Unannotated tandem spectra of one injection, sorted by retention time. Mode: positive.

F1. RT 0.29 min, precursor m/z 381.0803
STRONG, >10%: [116.0687 381.0789]
WEAK, <10%: [117.0730 131.0480 157.0095 175.1184 176.0713 177.0737 181.0405 189.0512 193.0624 203.0819 207.0338 218.1415 219.0380 219.9603 221.1310 266.1258 287.0475 309.0104 313.1367 365.1676]

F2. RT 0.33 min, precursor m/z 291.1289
STRONG, >10%: [116.0693 175.1178 291.1299]
WEAK, <10%: [112.0849 113.0761 127.0374 132.0291 134.0436 142.0859 147.0302 150.0558 152.0619 158.0918 168.0696 184.0034 186.0775 214.0700 220.0285 232.0817 245.1178 256.1003 274.0916]

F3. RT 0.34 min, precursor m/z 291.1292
STRONG, >10%: [116.0700 127.0410 175.1152 274.0945 291.1300]
WEAK, <10%: [97.0273 98.0573 131.1273 141.0877 186.0868 200.2046 206.0275 223.0072 229.0834 231.1012 232.0809 235.0264 247.0350 251.0599 256.0941 273.0569 289.0420]

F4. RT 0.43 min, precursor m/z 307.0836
STRONG, >10%: [84.0437 105.0685 127.0378 130.0479 131.0507 142.0309 155.0362 162.0215 177.0319 179.0458 181.0636 187.0549 199.0686 231.0411 243.0394 260.1013 286.9929 299.0750 305.0734 305.1215 305.1570 307.0836]

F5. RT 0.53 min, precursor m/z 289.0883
STRONG, >10%: [127.0548 185.0379 196.0175 203.0479 223.0247 229.0832 242.0610 267.1495 289.0860]
WEAK, <10%: [82.0285 83.0479 127.0318 139.0325 141.0227 170.0824 209.0455 230.0793 264.9113 284.9625 287.0771 287.1096 287.1360]

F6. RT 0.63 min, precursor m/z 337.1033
STRONG, >10%: [113.0248 160.0608 169.9516 204.0473 260.9604 335.1259 337.0995]
WEAK, <10%: [108.9212 114.0571 121.0259 130.0637 145.0071 176.0101 196.0635 204.9410 223.0396 267.9449 274.9792 292.8859 310.0175 330.8943 333.0791]

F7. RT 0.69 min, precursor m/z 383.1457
STRONG, >10%: [85.0274 130.0613 175.0847 179.0243 203.0830 221.0912 263.1065 267.0707 276.8974 313.1369 313.1497 323.0919 383.1488]
WEAK, <10%: [84.0541 133.0459 147.0437 174.0509 177.0552 197.0411 213.0555 237.0004 349.0904]

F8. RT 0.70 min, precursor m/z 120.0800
STRONG, >10%: [96.9951 120.0790]
WEAK, <10%: [101.9479]

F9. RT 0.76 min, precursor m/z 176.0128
STRONG, >10%: [84.9567 88.9523 96.9922 116.0638 125.0040 130.0912 148.0175 148.9633 149.9783 155.0463 156.9580 158.0000 158.0898 158.9663 170.9622]

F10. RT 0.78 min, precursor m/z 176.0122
STRONG, >10%: [138.9482 150.0111 156.9636 158.0043 158.9672 160.0292 165.0318 176.0102]

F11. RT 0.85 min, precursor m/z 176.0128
STRONG, >10%: [84.9593 116.9842 130.0188 130.9993 133.9292 140.9575 147.0406 148.0141 150.0012 156.9574 158.0055 172.9672]

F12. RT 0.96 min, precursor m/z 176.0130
STRONG, >10%: [79.0509 89.0360 96.9909 97.0066 125.0036 133.9261 140.9604 145.0264 156.9577 156.9744 172.9615]

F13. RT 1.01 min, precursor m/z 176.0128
STRONG, >10%: [116.0677 125.0033 125.0421 145.9423 155.9813 156.9593 157.9591 158.0003 173.9543]

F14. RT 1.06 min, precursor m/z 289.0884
STRONG, >10%: [243.0449 251.0658 285.0143 287.1111 289.0906]
WEAK, <10%: [97.0310 110.9760 145.0473 147.0338 154.9962 206.8500 219.0097 243.0057 243.1050 244.9300 247.0526 248.9003 250.0433 264.9141 265.0232 272.9413 284.9587]

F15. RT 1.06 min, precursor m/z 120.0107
STRONG, >10%: [78.9886 96.9960 120.0090]
WEAK, <10%: [115.0080]

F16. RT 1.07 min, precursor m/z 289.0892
STRONG, >10%: [243.0439 287.1106 289.0884]
WEAK, <10%: [115.0385 127.0385 159.0005 173.0199 194.0574 205.0565 223.0566 225.0478 229.0078 237.0247 245.0660 247.9417 249.9794 268.0777 269.0319 270.1804 271.0375 280.1445 285.0135]

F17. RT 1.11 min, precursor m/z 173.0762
STRONG, >10%: [127.0701 132.0052 150.0726 165.0715]
WEAK, <10%: [89.9561 120.0622 121.0564 128.0694 135.0655 143.9946 149.9843 150.0142 151.0518 151.0720 152.0148 156.1038 159.0657 161.0352 161.0533 166.0709 167.0789 171.0575]

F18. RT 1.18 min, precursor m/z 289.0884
STRONG, >10%: [85.0492 105.0428 128.0693 129.0909 144.0799 149.0577 175.0445 177.0031 190.9717 193.0037 196.9714 221.0246 229.0865 230.0803 240.0580 243.0143 243.0979 265.0360 267.0187 272.9949 285.0131 289.0882]

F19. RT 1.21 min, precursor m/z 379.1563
STRONG, >10%: [220.1193 233.0253 379.1560]
WEAK, <10%: [116.0680 119.0513 129.0536 143.1574 145.0321 147.0438 151.0399 169.0311 174.0535 217.1074 220.0686 229.0738 233.1546 275.1642 288.9134 351.0943 377.1054 377.1331 377.1688]

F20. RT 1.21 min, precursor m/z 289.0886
STRONG, >10%: [133.0475 176.0366 211.0088 229.0897 243.0449 243.1047 245.1165 250.1022 268.0997 271.0236 271.0796 289.0860]
WEAK, <10%: [137.0293 158.0204 161.0217 189.0988 196.0669 200.0644 202.1048 219.0491 227.0321 265.0725]

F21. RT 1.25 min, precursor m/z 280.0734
STRONG, >10%: [89.1067 145.0621 167.9659 193.0135 193.0421 216.0612]
WEAK, <10%: [83.0820 86.0941 97.0278 116.9592 130.0849 139.0261 139.1090 154.0534 173.0595 195.0034 195.0669 226.9273 227.0574 233.1634 263.0394 264.1254]

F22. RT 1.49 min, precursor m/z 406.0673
STRONG, >10%: [145.0267 177.0541]
WEAK, <10%: [85.0268 117.0313 124.9985 145.0477 146.0320 149.0568 163.0637 178.0608 180.0619 181.1210 199.0354 203.0025 205.0704 225.1465 233.0257 244.0554 257.0308 307.0991 321.0846 404.2038]

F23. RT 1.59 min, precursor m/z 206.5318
STRONG, >10%: [105.0322 116.9871 117.0674 149.0169 166.0159 182.9598]
WEAK, <10%: [128.9860 143.9949 146.0549 153.0073 170.9587 173.9906 186.9536 195.0133]

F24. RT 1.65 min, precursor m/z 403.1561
STRONG, >10%: [145.0278 177.0545 259.1106]
WEAK, <10%: [117.0338 127.0355 134.0368 156.0832 157.0689 162.0206 174.0934 178.0553 179.0558 216.0428 216.0702 219.0197 223.1350 231.0504 267.0010 277.1263 285.0094 401.1110 403.1573]

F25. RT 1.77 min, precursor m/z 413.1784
STRONG, >10%: [85.0225 117.0317 123.1093 140.0365 147.1131 171.0707 175.0352 210.0443 223.1516 233.0270 250.1749 251.1052 299.0472 352.1165 383.0966 388.8955 389.0478 391.0891 411.0790 411.1205 411.1912 413.1768]

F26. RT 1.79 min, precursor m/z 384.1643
STRONG, >10%: [120.0418 127.0393 145.0269 145.0529 149.0543 165.0529 166.0652 177.0559 178.0577 182.0792 203.0551 203.1079 203.1275 214.0486 222.1050 223.1279 261.0585 298.0960 343.1343 348.1063 367.1134 384.1658]

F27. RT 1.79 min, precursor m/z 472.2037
STRONG, >10%: [136.0701 145.0244 147.0403 150.0502 160.0757 175.1170 177.0560 194.1212 222.0874 243.9631 250.0149 261.0345 280.0899 373.1526 410.1592 431.1857 435.1816 453.1784 469.1198 469.1764 470.1827 472.2050]

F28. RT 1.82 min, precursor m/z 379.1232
STRONG, >10%: [85.0274 87.0050 97.0302 105.0154 109.0275 119.0161 127.0378 131.0717 145.0486 151.0411 159.0319 177.0054 179.1531 189.0419 213.0441 231.0500 232.0476 247.0981 249.0600 275.0891 315.1150 377.1460]

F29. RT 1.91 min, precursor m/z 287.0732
STRONG, >10%: [265.0686 287.0733]
WEAK, <10%: [127.0397 147.0401 173.0313 175.0361 176.0446 182.0560 189.1265 204.0444 204.0710 207.0660 237.0794 238.0770 241.0752 243.0586 248.9840 263.0136 265.0317 270.0246 280.1067 285.0355]

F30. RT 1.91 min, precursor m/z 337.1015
STRONG, >10%: [163.0365 317.1204 337.1003]
WEAK, <10%: [105.0314 141.0022 163.0147 164.0701 185.0093 192.0302 212.1061 219.0137 223.0391 233.0187 258.8957 261.9606 289.1155 294.8769 294.9175 307.0877 317.0367 318.1088 328.0954]

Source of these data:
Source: Citrus sinensis
Mass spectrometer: maXis 4G
Preparation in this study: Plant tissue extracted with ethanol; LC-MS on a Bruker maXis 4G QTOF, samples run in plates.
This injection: genotype: rootstock: 897 (Cleo x Flying Dragon Trifoliate); hlb disease rating: 3; material: Leaf; health: Non-Survivor; strain: Ruby Red
Data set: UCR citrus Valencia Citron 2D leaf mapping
